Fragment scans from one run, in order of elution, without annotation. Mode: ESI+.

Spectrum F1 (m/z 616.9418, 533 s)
m/z | Intensity
----- | -----
117.0930 | 307
173.1525 | 461
247.0508 | 307
252.1486 | 307
302.0657 | 282
307.2533 | 295
345.2047 | 320
365.1382 | 359
418.3299 | 295
565.8185 | 307
597.9599 | 474
599.4509 | 295
608.4130 | 679
612.4712 | 999
612.9463 | 359
612.9866 | 346
613.4502 | 307
613.9274 | 461

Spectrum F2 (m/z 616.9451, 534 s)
m/z | Intensity
----- | -----
158.9643 | 283
173.1572 | 432
174.1554 | 296
251.1634 | 333
277.9215 | 468
338.1968 | 283
367.2671 | 271
431.7539 | 271
445.2508 | 456
561.3402 | 358
599.4907 | 296
608.4230 | 999
611.9685 | 727
612.4998 | 283
612.9411 | 616
613.4351 | 283
614.4652 | 283
614.9209 | 283

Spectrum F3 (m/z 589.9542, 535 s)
m/z | Intensity
----- | -----
115.1103 | 390
117.0913 | 281
159.1357 | 160
173.1530 | 999
174.1555 | 168
175.1323 | 319
231.1942 | 500
233.1735 | 533
249.1555 | 143
261.2073 | 197
289.2337 | 210
290.2269 | 168
291.2155 | 285
349.2610 | 180
368.2620 | 139
465.3380 | 206
586.9164 | 147
587.4127 | 395

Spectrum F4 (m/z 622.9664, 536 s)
m/z | Intensity
----- | -----
115.1108 | 84
173.1541 | 197
319.1531 | 71
330.2477 | 68
479.3444 | 71
516.8766 | 71
598.4650 | 74
600.4190 | 81
611.9672 | 119
612.4892 | 100
619.4103 | 184
619.9117 | 316
620.4068 | 87
620.4825 | 999
620.9221 | 77
620.9829 | 383
621.4394 | 90
622.9622 | 422

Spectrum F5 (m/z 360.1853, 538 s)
m/z | Intensity
----- | -----
105.0342 | 345
106.0394 | 86
107.9693 | 52
123.9437 | 76
163.0751 | 999
164.0782 | 205
165.0832 | 76
187.9459 | 64
190.9010 | 58
226.9563 | 52
294.9591 | 61
295.1879 | 67

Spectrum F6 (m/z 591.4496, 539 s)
m/z | Intensity
----- | -----
101.0956 | 101
108.0829 | 88
115.1124 | 101
117.0963 | 118
157.1222 | 101
174.1441 | 88
174.1591 | 113
233.0797 | 88
249.1550 | 105
269.7166 | 118
289.2385 | 105
320.8602 | 88
366.7794 | 105
368.8498 | 92
378.2369 | 105
453.3841 | 88
589.3953 | 151
591.4454 | 999

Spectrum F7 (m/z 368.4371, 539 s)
m/z | Intensity
----- | -----
162.9063 | 110
184.8867 | 126
252.8818 | 110
265.0968 | 121
269.7917 | 115
290.9369 | 137
311.8362 | 104
324.3250 | 154
325.3279 | 126
365.1311 | 137
366.1388 | 999
366.3847 | 82

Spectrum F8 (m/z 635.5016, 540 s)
m/z | Intensity
----- | -----
115.1093 | 285
117.0913 | 318
173.1522 | 461
174.1674 | 285
175.1329 | 285
231.1965 | 351
233.1755 | 439
235.0722 | 296
269.7242 | 461
299.2392 | 307
307.7388 | 450
337.1010 | 351
511.8676 | 296
626.9868 | 999
627.4731 | 560
627.9805 | 417
629.4511 | 384
633.4539 | 318

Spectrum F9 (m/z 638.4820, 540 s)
m/z | Intensity
----- | -----
117.0914 | 178
173.1531 | 258
182.0941 | 80
231.1952 | 164
233.1742 | 181
283.2626 | 101
298.7398 | 131
337.1010 | 84
405.3323 | 107
574.6739 | 84
626.9739 | 97
627.4750 | 355
629.4500 | 148
629.9664 | 111
635.4891 | 865
635.9933 | 999
636.4934 | 603
636.7366 | 87

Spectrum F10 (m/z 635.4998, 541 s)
m/z | Intensity
----- | -----
115.1112 | 33
117.0927 | 41
159.1389 | 25
173.1529 | 118
174.1553 | 22
214.1524 | 32
231.1966 | 47
233.1803 | 25
269.7157 | 37
272.2006 | 25
291.2135 | 20
356.7790 | 33
626.9767 | 236
627.4768 | 107
627.9704 | 48
629.4554 | 41
629.9548 | 58
635.4907 | 999

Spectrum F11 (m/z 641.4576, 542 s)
m/z | Intensity
----- | -----
115.1116 | 29
173.1527 | 55
174.1571 | 29
185.1378 | 39
231.1924 | 54
243.1734 | 31
272.1979 | 34
369.2627 | 39
371.2420 | 29
485.3416 | 28
629.4498 | 97
629.9588 | 33
630.4532 | 37
637.8943 | 32
637.9659 | 941
638.4697 | 999
638.9722 | 673
639.4698 | 219

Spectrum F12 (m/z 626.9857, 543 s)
m/z | Intensity
----- | -----
115.1121 | 397
117.0910 | 378
173.1541 | 999
174.1559 | 184
175.1337 | 246
231.1961 | 470
232.1862 | 169
233.1746 | 326
241.1976 | 172
243.1749 | 209
269.7185 | 351
272.1986 | 197
272.7018 | 246
298.7420 | 375
301.2177 | 311
309.2316 | 209
327.7611 | 175
356.7825 | 320

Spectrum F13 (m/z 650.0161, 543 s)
m/z | Intensity
----- | -----
98.9857 | 333
99.0787 | 594
115.1115 | 333
208.9091 | 319
232.1982 | 319
233.1705 | 319
251.1961 | 319
282.2800 | 333
337.1080 | 970
338.1168 | 420
626.9625 | 333
640.9846 | 550
646.4594 | 434
646.9304 | 405
646.9666 | 883
647.4584 | 695
648.2302 | 405
648.4265 | 999

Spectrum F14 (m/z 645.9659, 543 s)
m/z | Intensity
----- | -----
115.1103 | 565
136.9624 | 456
137.1393 | 456
173.1545 | 478
201.1153 | 521
244.9398 | 565
249.2023 | 434
291.8904 | 478
337.1113 | 717
345.7997 | 500
357.2767 | 565
427.2868 | 478
442.8998 | 456
617.1867 | 565
637.0414 | 500
639.7591 | 478
641.9384 | 695
642.4681 | 999

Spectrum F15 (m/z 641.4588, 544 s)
m/z | Intensity
----- | -----
115.1110 | 45
117.0916 | 23
173.1528 | 77
186.1404 | 26
214.1546 | 55
231.1944 | 36
243.1764 | 41
272.1972 | 26
272.6977 | 22
429.2777 | 29
629.4531 | 65
629.9506 | 36
630.4525 | 45
637.5025 | 23
637.9674 | 999
638.4688 | 879
638.9700 | 480
639.4686 | 199

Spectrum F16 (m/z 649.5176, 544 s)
m/z | Intensity
----- | -----
107.9652 | 213
115.1131 | 296
135.9987 | 222
337.1036 | 888
338.0980 | 194
338.1237 | 213
504.3070 | 222
628.4802 | 287
637.4536 | 250
637.9461 | 204
639.4379 | 222
640.9962 | 333
644.9650 | 204
645.9598 | 999
646.4529 | 740
646.9578 | 472
647.4563 | 426
647.9538 | 379

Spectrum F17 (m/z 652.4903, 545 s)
m/z | Intensity
----- | -----
117.0942 | 77
229.1445 | 98
233.1717 | 115
242.1816 | 87
337.1058 | 272
338.1055 | 91
534.2645 | 87
627.4739 | 115
642.0549 | 87
648.9329 | 164
649.4316 | 150
649.5043 | 999
649.9409 | 164
650.0063 | 514
650.5062 | 349
650.5844 | 91
650.8839 | 91
652.4833 | 548

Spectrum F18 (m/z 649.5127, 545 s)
m/z | Intensity
----- | -----
115.1144 | 87
117.0902 | 67
147.0056 | 46
173.1534 | 98
231.1954 | 71
337.1060 | 129
342.7786 | 52
416.3278 | 48
627.4916 | 52
637.9383 | 69
640.9958 | 127
641.4970 | 106
645.9575 | 281
646.4581 | 144
646.9603 | 210
647.4552 | 164
647.9476 | 117
649.5047 | 999

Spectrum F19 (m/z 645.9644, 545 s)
m/z | Intensity
----- | -----
109.1022 | 230
115.1119 | 253
117.0923 | 310
144.9254 | 230
231.1954 | 253
289.2450 | 241
316.9971 | 276
338.2185 | 322
383.1245 | 230
574.0490 | 264
637.4333 | 390
641.4908 | 230
641.9471 | 390
642.4557 | 999
642.9479 | 253
642.9972 | 253
643.3198 | 253
643.9704 | 253

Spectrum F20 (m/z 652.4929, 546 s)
m/z | Intensity
----- | -----
93.0677 | 88
115.1116 | 136
173.1544 | 92
243.9483 | 120
313.1998 | 100
337.1010 | 281
338.1058 | 104
339.1097 | 132
627.4706 | 281
640.9836 | 160
642.4275 | 100
648.9258 | 193
649.4363 | 269
649.5056 | 923
650.0041 | 999
650.1374 | 92
650.5124 | 381
650.9692 | 96

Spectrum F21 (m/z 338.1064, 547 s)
m/z | Intensity
----- | -----
100.0787 | 255
107.9651 | 233
107.9816 | 255
165.9323 | 222
184.8880 | 189
224.1221 | 211
252.8848 | 222
326.9176 | 222
336.1084 | 266
338.1082 | 999

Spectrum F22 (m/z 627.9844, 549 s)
m/z | Intensity
----- | -----
115.1121 | 433
117.0902 | 393
173.1545 | 740
174.1524 | 253
231.1947 | 966
233.1744 | 433
243.1795 | 220
269.7190 | 473
272.2006 | 600
298.7385 | 999
327.7578 | 260
330.7352 | 266
347.2879 | 266
356.7858 | 293
388.2821 | 226
625.4357 | 240
626.4736 | 513
627.9757 | 733

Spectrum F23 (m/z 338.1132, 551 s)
m/z | Intensity
----- | -----
107.9712 | 223
151.0952 | 262
199.0510 | 184
233.0854 | 213
252.8783 | 194
289.1758 | 223
338.1089 | 999

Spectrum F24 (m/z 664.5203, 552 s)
m/z | Intensity
----- | -----
107.9692 | 58
135.0080 | 71
170.9637 | 61
173.1555 | 153
174.1630 | 55
231.1933 | 63
289.2368 | 69
327.1440 | 61
327.7556 | 100
378.7743 | 66
541.9057 | 63
603.8105 | 58
655.9980 | 137
656.5002 | 100
656.9910 | 116
661.5756 | 61
662.0154 | 66
664.5114 | 999

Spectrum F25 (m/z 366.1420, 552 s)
m/z | Intensity
----- | -----
107.9609 | 78
129.9888 | 150
214.9698 | 75
243.0951 | 89
251.0480 | 71
266.1010 | 89
327.2303 | 68
366.1381 | 999

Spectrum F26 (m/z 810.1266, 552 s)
m/z | Intensity
----- | -----
115.1128 | 353
117.0908 | 222
158.1305 | 222
173.1547 | 999
174.1613 | 282
185.1326 | 373
215.1651 | 212
233.1709 | 222
289.2368 | 333
291.2114 | 252
360.8632 | 242
365.1305 | 343
385.8102 | 242
519.7822 | 252
561.4336 | 232
806.6302 | 212
807.5310 | 212
807.6639 | 293

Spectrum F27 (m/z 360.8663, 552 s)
m/z | Intensity
----- | -----
105.0352 | 228
107.9674 | 127
163.0761 | 999
164.0776 | 55
190.9041 | 52
192.9418 | 107
192.9667 | 64
223.0518 | 66
228.1191 | 66
256.9765 | 75
277.9167 | 52
343.1503 | 141
347.2801 | 66
358.2582 | 55
359.1129 | 95
359.1906 | 58

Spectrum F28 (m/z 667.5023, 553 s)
m/z | Intensity
----- | -----
117.0936 | 41
173.1524 | 92
174.1578 | 44
175.1300 | 97
231.1944 | 62
269.7208 | 55
298.7337 | 68
387.2683 | 43
447.2993 | 46
655.9951 | 64
656.5016 | 93
656.9963 | 62
657.4957 | 50
658.9789 | 50
664.5085 | 690
665.0132 | 999
665.5129 | 330
665.7996 | 43

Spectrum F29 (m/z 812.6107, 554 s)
m/z | Intensity
----- | -----
115.1113 | 325
117.0917 | 160
141.1165 | 60
173.1550 | 252
174.1553 | 92
175.1321 | 152
185.1246 | 105
214.1516 | 126
231.1977 | 94
233.1747 | 89
243.1740 | 66
291.2237 | 73
346.9025 | 66
356.7863 | 71
801.0993 | 87
809.6138 | 640
810.1186 | 999
810.6164 | 551

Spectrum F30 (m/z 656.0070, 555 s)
m/z | Intensity
----- | -----
115.1107 | 232
117.0908 | 445
173.1530 | 999
174.1591 | 253
193.1436 | 226
231.1954 | 924
233.1727 | 500
241.2031 | 219
269.7213 | 698
289.2336 | 452
298.7403 | 472
308.2444 | 267
327.7648 | 232
356.7890 | 274
365.2883 | 226
385.8048 | 294
417.2981 | 232
510.9185 | 232

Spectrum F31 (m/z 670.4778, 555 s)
m/z | Intensity
----- | -----
115.1128 | 51
173.1548 | 52
214.1534 | 48
272.7009 | 32
301.2173 | 34
301.7193 | 28
330.7455 | 35
429.2769 | 27
545.3864 | 30
658.4739 | 36
658.9786 | 60
659.4811 | 44
666.9905 | 748
667.4899 | 999
667.8062 | 25
667.9927 | 576
668.4948 | 258
670.4686 | 353

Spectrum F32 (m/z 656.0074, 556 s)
m/z | Intensity
----- | -----
115.1125 | 134
117.0911 | 143
173.1536 | 624
174.1566 | 149
175.1358 | 170
214.1536 | 103
231.1964 | 444
233.1754 | 178
243.1771 | 134
269.7209 | 129
270.2197 | 105
272.1982 | 98
289.2379 | 114
291.2192 | 114
298.7411 | 94
327.7627 | 156
405.3228 | 123
656.0001 | 999

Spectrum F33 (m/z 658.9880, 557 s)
m/z | Intensity
----- | -----
115.1107 | 362
117.0908 | 165
173.1534 | 665
231.1962 | 390
232.2034 | 197
233.1754 | 159
269.7148 | 200
272.1963 | 215
289.2403 | 219
298.7436 | 175
299.2413 | 128
301.7176 | 175
327.7622 | 137
328.2667 | 128
347.2805 | 140
655.9965 | 659
656.5012 | 999
656.9993 | 546

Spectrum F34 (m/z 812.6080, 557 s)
m/z | Intensity
----- | -----
115.0767 | 60
115.1129 | 112
116.1189 | 52
117.0917 | 132
159.1374 | 56
173.1519 | 147
185.1383 | 95
231.2009 | 86
233.1815 | 86
327.7705 | 52
329.2503 | 63
365.1380 | 67
371.2358 | 65
429.2706 | 69
801.6035 | 71
809.6183 | 833
810.1210 | 999
810.6210 | 729

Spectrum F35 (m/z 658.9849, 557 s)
m/z | Intensity
----- | -----
115.1113 | 409
117.0948 | 171
173.1529 | 771
174.1549 | 241
231.1959 | 382
233.1726 | 194
241.1964 | 161
243.1740 | 221
269.7170 | 215
270.2229 | 168
298.7392 | 235
327.7635 | 205
385.8015 | 238
405.3124 | 178
655.9963 | 828
656.4977 | 999
657.0013 | 442
658.9763 | 409

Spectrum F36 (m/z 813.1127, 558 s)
m/z | Intensity
----- | -----
115.1124 | 96
116.1169 | 89
173.1531 | 146
174.1574 | 160
231.1942 | 123
233.1719 | 106
270.2165 | 62
302.2146 | 64
387.2724 | 64
429.2890 | 79
485.3467 | 72
751.4366 | 64
809.6139 | 915
810.1156 | 999
810.6163 | 691
811.1161 | 306
811.6104 | 170
813.1025 | 397

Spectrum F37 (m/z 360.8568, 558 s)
m/z | Intensity
----- | -----
105.0335 | 141
106.0341 | 58
107.9691 | 55
118.1476 | 58
163.0749 | 999
164.0813 | 104
192.9441 | 135
221.1321 | 61
226.9565 | 49
247.1448 | 74
277.9214 | 129
301.0680 | 43
343.1566 | 110
358.0925 | 46

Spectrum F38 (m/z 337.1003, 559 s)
m/z | Intensity
----- | -----
107.0683 | 70
252.1643 | 73
270.1704 | 61
334.2118 | 61
337.1049 | 999

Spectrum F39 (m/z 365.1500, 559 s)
m/z | Intensity
----- | -----
128.9511 | 922
129.9868 | 846
135.0010 | 807
145.9611 | 730
179.0933 | 730
222.9626 | 769
227.1771 | 846
243.0904 | 999
336.8775 | 730

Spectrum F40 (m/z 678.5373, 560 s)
m/z | Intensity
----- | -----
115.1080 | 198
184.8837 | 147
291.9242 | 135
309.2260 | 141
337.1043 | 544
348.2884 | 135
365.1344 | 999
365.2802 | 154
366.1430 | 179
414.8318 | 186
642.5527 | 135
657.3325 | 173
670.5006 | 179
674.9739 | 403
675.4771 | 769
675.7075 | 154
675.9729 | 314
676.4705 | 295

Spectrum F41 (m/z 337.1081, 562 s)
m/z | Intensity
----- | -----
135.0797 | 38
151.0951 | 42
184.8926 | 31
187.1426 | 33
195.1380 | 35
205.0792 | 37
224.8907 | 35
319.2824 | 44
337.1041 | 999

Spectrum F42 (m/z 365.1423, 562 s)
m/z | Intensity
----- | -----
149.0203 | 22
177.1088 | 22
197.9224 | 22
243.0989 | 60
281.0127 | 22
292.0603 | 23
335.1722 | 25
347.3395 | 32
365.1368 | 999

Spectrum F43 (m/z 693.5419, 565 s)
m/z | Intensity
----- | -----
115.1124 | 196
173.1546 | 56
175.1295 | 56
186.1187 | 50
233.1795 | 54
256.1646 | 46
331.2094 | 50
369.7896 | 50
389.2742 | 48
661.7856 | 48
685.0428 | 48
685.5217 | 98
686.0225 | 110
688.0330 | 46
688.5181 | 54
691.5116 | 82
691.8822 | 54
693.5316 | 999

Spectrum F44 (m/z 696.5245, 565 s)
m/z | Intensity
----- | -----
115.1112 | 96
141.1151 | 59
173.1545 | 91
173.1780 | 62
174.1631 | 59
185.1381 | 71
189.1525 | 59
217.0847 | 64
233.1873 | 64
285.8421 | 71
685.0172 | 89
686.0179 | 84
688.4899 | 81
693.4376 | 84
693.5320 | 999
693.8616 | 192
694.0305 | 763
694.5336 | 482

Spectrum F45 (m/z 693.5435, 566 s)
m/z | Intensity
----- | -----
98.1075 | 216
107.9671 | 369
115.1113 | 405
117.0918 | 414
173.1551 | 999
175.1325 | 297
231.1917 | 288
233.1760 | 567
269.7210 | 405
330.2367 | 234
365.1383 | 423
509.6157 | 279
685.0165 | 792
685.5191 | 513
686.0253 | 252
686.5215 | 306
688.0049 | 279
691.5177 | 279

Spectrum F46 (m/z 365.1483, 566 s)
m/z | Intensity
----- | -----
107.9651 | 999
179.0961 | 912
243.1014 | 739

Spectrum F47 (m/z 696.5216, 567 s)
m/z | Intensity
----- | -----
115.0732 | 28
115.1122 | 69
117.0903 | 52
173.1529 | 127
231.1956 | 38
233.1724 | 37
269.7175 | 46
621.4113 | 26
685.0180 | 60
685.5198 | 61
686.0167 | 30
686.5182 | 32
687.4954 | 36
688.0038 | 37
693.5312 | 811
694.0335 | 999
694.5349 | 657
694.8278 | 25

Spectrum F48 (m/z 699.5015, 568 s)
m/z | Intensity
----- | -----
115.1121 | 48
173.1528 | 42
214.1574 | 37
231.1966 | 36
272.1982 | 31
311.2169 | 39
369.2599 | 29
371.2338 | 31
372.2469 | 45
531.8084 | 30
687.9954 | 64
688.4962 | 45
695.8480 | 39
696.0089 | 627
696.5113 | 999
697.0138 | 556
697.1631 | 37
697.5130 | 185

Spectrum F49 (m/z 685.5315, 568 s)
m/z | Intensity
----- | -----
115.1118 | 318
117.0929 | 382
173.1541 | 999
231.1944 | 592
232.1998 | 223
233.1772 | 210
234.1737 | 299
243.1686 | 286
272.1983 | 293
289.2404 | 274
291.2192 | 242
298.7408 | 433
299.2410 | 280
327.7559 | 293
385.8029 | 236
596.4629 | 197
683.1786 | 274
683.8540 | 210

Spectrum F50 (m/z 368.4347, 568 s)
m/z | Intensity
----- | -----
129.9839 | 196
184.8894 | 189
215.1712 | 163
249.0489 | 144
284.8151 | 98
366.1393 | 999

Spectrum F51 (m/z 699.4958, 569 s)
m/z | Intensity
----- | -----
115.1114 | 61
173.1522 | 58
231.1970 | 40
243.1778 | 32
272.1983 | 28
301.2222 | 23
429.2846 | 24
485.3493 | 39
687.4938 | 49
688.0012 | 49
688.4988 | 24
689.0115 | 25
695.5325 | 25
696.0100 | 692
696.5109 | 999
697.0132 | 545
697.5125 | 138
699.4890 | 278

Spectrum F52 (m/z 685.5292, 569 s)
m/z | Intensity
----- | -----
115.1115 | 436
117.0909 | 221
173.1528 | 480
191.1592 | 111
231.1460 | 100
231.1931 | 242
232.2031 | 124
233.1740 | 245
269.7195 | 111
270.2195 | 138
298.7375 | 228
327.7573 | 97
359.2600 | 111
415.8248 | 97
463.3582 | 111
621.4221 | 97
683.1770 | 100
685.5189 | 999

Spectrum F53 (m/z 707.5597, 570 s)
m/z | Intensity
----- | -----
117.0956 | 93
214.1573 | 82
231.1893 | 82
243.9358 | 86
365.1358 | 999
365.2067 | 89
366.1385 | 271
367.1372 | 111
489.4518 | 93
572.5065 | 89
575.9080 | 89
594.4284 | 103
699.0226 | 114
703.9952 | 182
704.1254 | 82
704.5062 | 318
704.9945 | 239
705.4896 | 146

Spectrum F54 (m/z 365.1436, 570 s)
m/z | Intensity
----- | -----
105.0373 | 452
184.1061 | 666
214.9712 | 381
243.0933 | 999
267.2277 | 452
347.3246 | 452

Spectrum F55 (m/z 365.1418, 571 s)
m/z | Intensity
----- | -----
107.9672 | 999
138.8772 | 370
184.8840 | 352
192.9510 | 352
214.9613 | 573
243.1007 | 426
319.2905 | 352

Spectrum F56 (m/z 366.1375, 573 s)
m/z | Intensity
----- | -----
127.1514 | 50
129.9876 | 42
141.1118 | 52
145.0260 | 63
151.0916 | 39
158.9692 | 58
243.1024 | 45
285.1332 | 50
297.0626 | 50
354.1346 | 55
363.3087 | 55
366.1387 | 999

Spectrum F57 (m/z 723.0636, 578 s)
m/z | Intensity
----- | -----
115.1140 | 211
127.0751 | 187
145.1192 | 187
157.1195 | 203
175.1341 | 195
231.1975 | 195
233.1755 | 357
241.2015 | 227
250.2390 | 195
337.1100 | 349
337.7649 | 211
387.2653 | 284
554.1179 | 195
706.5099 | 219
714.5515 | 227
717.5243 | 211
720.2169 | 203
721.3184 | 999

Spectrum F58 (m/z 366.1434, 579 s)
m/z | Intensity
----- | -----
100.0746 | 88
129.9872 | 77
158.9590 | 73
347.3133 | 77
349.2873 | 81
363.6823 | 73
366.1387 | 999

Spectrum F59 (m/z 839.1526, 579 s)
m/z | Intensity
----- | -----
115.1085 | 376
117.0908 | 428
173.1548 | 999
174.1566 | 273
189.0511 | 273
231.1969 | 454
233.1704 | 623
234.1794 | 389
243.9360 | 298
289.2377 | 298
327.7555 | 325
679.4545 | 376
704.6262 | 363
721.3217 | 325
808.1214 | 298
830.1094 | 428
834.4035 | 337
837.5869 | 298

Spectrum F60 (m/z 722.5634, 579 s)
m/z | Intensity
----- | -----
115.0726 | 43
115.1110 | 90
117.0908 | 46
157.1171 | 26
173.1526 | 100
231.1955 | 69
233.1730 | 36
234.1798 | 30
281.2534 | 26
298.7442 | 28
336.7541 | 28
443.8213 | 26
714.0361 | 75
714.5346 | 74
715.5143 | 28
720.5839 | 29
721.0208 | 41
722.5526 | 999

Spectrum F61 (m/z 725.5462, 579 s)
m/z | Intensity
----- | -----
99.0839 | 54
115.1107 | 96
117.0946 | 76
173.1529 | 230
174.1562 | 67
231.1927 | 52
233.1730 | 56
337.1025 | 89
347.2731 | 58
369.2547 | 62
686.4333 | 62
714.0441 | 71
714.5474 | 89
715.0273 | 58
722.5540 | 796
723.0522 | 999
723.1749 | 56
723.5538 | 339

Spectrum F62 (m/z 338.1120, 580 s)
m/z | Intensity
----- | -----
142.9410 | 869
151.0930 | 825
169.1853 | 999
213.2159 | 869
287.1681 | 825

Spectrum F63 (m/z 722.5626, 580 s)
m/z | Intensity
----- | -----
115.1114 | 466
117.0894 | 596
159.1372 | 176
173.1533 | 999
226.9497 | 216
231.1956 | 204
232.1972 | 153
233.1748 | 204
243.1696 | 153
298.7430 | 250
311.2150 | 199
415.3305 | 159
429.2823 | 170
714.0289 | 358
714.5395 | 306
715.0434 | 250
717.0228 | 273
721.0021 | 227

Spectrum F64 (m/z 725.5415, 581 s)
m/z | Intensity
----- | -----
115.1114 | 103
117.0918 | 92
173.1537 | 185
175.1308 | 42
231.1938 | 46
233.1746 | 74
298.7430 | 45
299.2426 | 48
369.2506 | 46
543.3959 | 43
714.0472 | 42
714.5419 | 69
716.5134 | 64
722.3245 | 67
722.5520 | 898
723.0527 | 999
723.5552 | 484
725.5320 | 749

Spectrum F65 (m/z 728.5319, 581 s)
m/z | Intensity
----- | -----
115.1116 | 48
173.1557 | 63
214.1603 | 51
243.1793 | 58
313.1964 | 56
330.2585 | 42
337.1031 | 51
388.7801 | 42
485.3404 | 58
717.0280 | 60
724.0505 | 42
724.5238 | 44
725.0310 | 647
725.1631 | 55
725.5322 | 999
726.0345 | 606
726.5328 | 229
726.7738 | 42

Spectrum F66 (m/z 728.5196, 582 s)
m/z | Intensity
----- | -----
173.1533 | 74
185.1380 | 30
330.2620 | 30
337.1060 | 34
427.3115 | 41
485.3435 | 39
561.3952 | 28
717.0200 | 36
717.5100 | 48
724.0507 | 28
724.5111 | 27
724.5649 | 36
724.9470 | 30
725.0286 | 547
725.5295 | 999
726.0323 | 581
726.4467 | 31
726.5296 | 195

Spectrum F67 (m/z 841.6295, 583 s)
m/z | Intensity
----- | -----
107.9651 | 61
115.1137 | 73
116.1121 | 94
117.0920 | 195
173.1525 | 119
174.1557 | 68
231.1947 | 137
233.1701 | 73
291.2048 | 63
311.3026 | 61
429.2784 | 91
480.3982 | 89
830.1111 | 81
837.6674 | 81
838.6343 | 908
839.1382 | 999
839.6390 | 708
841.6184 | 761

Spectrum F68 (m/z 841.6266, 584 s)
m/z | Intensity
----- | -----
115.1122 | 194
117.0917 | 139
173.1531 | 228
174.1586 | 129
234.1734 | 81
301.2162 | 81
320.7352 | 72
337.0985 | 69
427.2990 | 69
487.3119 | 113
541.1098 | 77
831.6320 | 77
838.5245 | 77
838.6348 | 982
839.1324 | 999
839.2576 | 72
839.6364 | 505
841.6146 | 922

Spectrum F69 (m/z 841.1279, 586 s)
m/z | Intensity
----- | -----
115.1130 | 97
117.0901 | 42
173.1534 | 154
185.1361 | 78
231.1977 | 87
233.1728 | 83
305.2500 | 46
347.2745 | 53
543.3886 | 46
830.3552 | 41
837.3765 | 58
837.8053 | 42
837.9893 | 42
838.0844 | 51
838.6374 | 897
838.9654 | 49
839.1381 | 999
839.5301 | 44

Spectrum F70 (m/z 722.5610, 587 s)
m/z | Intensity
----- | -----
115.1114 | 460
173.1543 | 997
175.1319 | 266
214.1534 | 548
231.1941 | 526
233.1753 | 474
243.1745 | 421
269.7182 | 401
270.2172 | 214
272.1945 | 264
289.2401 | 214
291.2143 | 266
298.7394 | 373
327.7620 | 330
405.3202 | 216
714.5328 | 278
716.5188 | 177
722.5527 | 999

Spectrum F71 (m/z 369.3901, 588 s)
m/z | Intensity
----- | -----
233.9089 | 365
252.8754 | 480
282.8148 | 384
282.8917 | 384
323.1898 | 442
324.3242 | 999
324.8109 | 365
350.2171 | 365
367.1410 | 903

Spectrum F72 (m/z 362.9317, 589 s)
m/z | Intensity
----- | -----
105.0353 | 520
158.9624 | 478
163.0763 | 999
164.0817 | 591
177.1009 | 267
182.8888 | 295
226.9460 | 492
334.0231 | 267
361.1842 | 197

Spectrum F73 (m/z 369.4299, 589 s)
m/z | Intensity
----- | -----
284.8073 | 131
324.3222 | 168
367.1386 | 197
367.7892 | 95
369.4279 | 999

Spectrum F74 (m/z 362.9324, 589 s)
m/z | Intensity
----- | -----
105.0331 | 821
107.9702 | 400
119.0114 | 466
119.9938 | 511
133.0930 | 444
151.1003 | 533
158.9634 | 999
163.0761 | 755
164.0744 | 444
226.9539 | 599
277.7126 | 621
294.7201 | 444
309.0967 | 422

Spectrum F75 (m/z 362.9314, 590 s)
m/z | Intensity
----- | -----
90.9737 | 446
105.0350 | 744
106.0402 | 531
107.9661 | 701
139.9240 | 425
158.9631 | 595
163.0773 | 999
164.0742 | 340
165.0831 | 404
226.9573 | 276
243.0998 | 404
345.1754 | 468
361.2903 | 446

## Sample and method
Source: Homo sapiens
MS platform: maXis
Study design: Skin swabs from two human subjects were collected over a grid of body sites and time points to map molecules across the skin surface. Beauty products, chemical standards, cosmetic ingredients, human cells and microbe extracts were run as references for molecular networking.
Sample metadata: material: skin swab
Title: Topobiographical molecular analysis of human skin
